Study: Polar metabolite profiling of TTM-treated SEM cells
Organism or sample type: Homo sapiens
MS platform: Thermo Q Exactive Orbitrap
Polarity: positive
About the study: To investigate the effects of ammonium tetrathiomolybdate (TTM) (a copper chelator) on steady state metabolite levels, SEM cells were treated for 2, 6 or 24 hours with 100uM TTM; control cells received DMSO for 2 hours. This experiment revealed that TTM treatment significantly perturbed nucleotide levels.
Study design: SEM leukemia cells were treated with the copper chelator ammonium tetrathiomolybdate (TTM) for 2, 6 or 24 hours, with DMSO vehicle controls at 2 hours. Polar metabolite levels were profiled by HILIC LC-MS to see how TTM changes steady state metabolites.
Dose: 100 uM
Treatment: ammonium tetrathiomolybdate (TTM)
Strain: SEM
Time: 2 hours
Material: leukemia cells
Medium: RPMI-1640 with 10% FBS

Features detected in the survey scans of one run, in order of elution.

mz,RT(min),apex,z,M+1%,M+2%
801.817,18.53,2.0e5,-,-,-
770.315,18.53,1.9e5,-,-,-
73.197,18.53,1.6e5,-,-,-
72.757,18.53,1.5e5,-,-,-
72.758,18.53,1.5e5,-,-,-
164.007,18.53,1.5e5,-,-,-
593.332,18.53,1.4e5,-,-,-
75.200,18.53,1.2e5,-,-,-
91.421,18.53,8.7e4,-,-,-
665.822,18.55,9.2e5,-,-,-
749.804,18.55,8.8e5,-,-,-
603.822,18.55,7.5e5,-,-,-
932.706,18.55,6.3e5,-,-,-
813.777,18.55,5.6e5,-,-,-
990.761,18.55,5.3e5,-,-,-
213.147,18.55,3.5e5,-,-,-
166.975,18.55,3.4e5,-,-,-
959.760,18.55,3.3e5,-,-,-
877.750,18.55,2.8e5,-,-,-
677.313,18.55,2.7e5,-,-,-
356.914,18.55,2.7e5,-,-,-
793.768,18.55,2.6e5,-,-,-
315.907,18.55,2.4e5,-,-,-
142.967,18.55,2.1e5,-,-,-
862.813,18.55,2.0e5,-,-,-
209.973,18.55,2.0e5,-,-,-
75.201,18.55,1.6e5,-,-,-
319.896,18.55,1.6e5,-,-,-
885.797,18.55,1.6e5,-,-,-
77.642,18.55,1.5e5,-,-,-
261.121,18.55,1.4e5,-,-,-
70.315,18.55,1.1e5,-,-,-
968.779,18.57,7.0e5,-,-,-
864.787,18.57,5.8e5,-,-,-
340.861,18.57,4.6e5,-,-,-
170.951,18.57,3.9e5,-,-,-
320.905,18.57,3.3e5,-,-,-
342.898,18.57,3.3e5,-,-,-
236.934,18.57,2.9e5,-,-,-
102.055,18.57,2.1e5,-,-,-
979.769,18.57,1.9e5,-,-,-
77.643,18.57,1.6e5,-,-,-
75.056,18.57,1.2e5,-,-,-
234.906,18.59,7.8e5,-,-,-
234.928,18.59,5.7e5,-,-,-
72.081,18.59,5.6e5,-,-,-
667.794,18.59,5.4e5,-,-,-
824.768,18.59,5.0e5,-,-,-
910.724,18.59,4.8e5,-,-,-
778.832,18.59,4.6e5,-,-,-
128.967,18.59,3.9e5,-,-,-
248.932,18.59,3.5e5,-,-,-
315.937,18.59,3.3e5,-,-,-
655.332,18.59,2.3e5,-,-,-
697.323,18.59,2.1e5,-,-,-
721.780,18.59,2.1e5,-,-,-
656.833,18.59,2.1e5,-,-,-
252.026,18.59,2.0e5,-,-,-
73.196,18.59,1.5e5,-,-,-
357.909,18.59,1.4e5,-,-,-
91.727,18.59,1.1e5,-,-,-
541.821,18.61,8.0e5,-,-,-
403.887,18.61,6.0e5,-,-,-
950.742,18.61,5.7e5,-,-,-
677.815,18.61,5.2e5,1,51,-
358.919,18.61,4.7e5,-,-,-
771.786,18.61,4.6e5,-,-,-
487.869,18.61,4.4e5,1,48,-
194.115,18.61,3.3e5,-,-,-
180.964,18.61,3.3e5,-,-,-
708.313,18.61,3.3e5,-,-,-
162.009,18.61,3.2e5,-,-,-
435.856,18.61,3.0e5,-,-,-
594.834,18.61,2.7e5,-,-,-
169.980,18.61,2.5e5,-,-,-
805.762,18.61,2.5e5,-,-,-
128.994,18.61,2.4e5,-,-,-
173.079,18.61,2.3e5,-,-,-
130.159,18.61,2.2e5,-,-,-
946.796,18.61,2.1e5,-,-,-
286.928,18.61,2.1e5,-,-,-
128.915,18.61,2.1e5,-,-,-
700.770,18.61,2.0e5,-,-,-
136.022,18.61,2.0e5,-,-,-
256.059,18.61,1.9e5,-,-,-
250.178,18.61,1.8e5,-,-,-
171.099,18.61,1.8e5,-,-,-
803.289,18.61,1.7e5,-,-,-
117.139,18.61,1.1e5,-,-,-
811.805,18.63,6.5e5,-,-,-
273.168,18.63,6.0e5,-,-,-
612.839,18.63,5.7e5,-,-,-
895.787,18.63,5.4e5,-,-,-
539.848,18.63,4.0e5,-,-,-
404.887,18.63,3.5e5,-,-,-
638.798,18.63,2.6e5,-,-,-
157.084,18.63,2.6e5,-,-,-
528.855,18.63,2.5e5,-,-,-
123.100,18.63,1.1e5,-,-,-
298.923,18.63,1.0e5,-,-,-
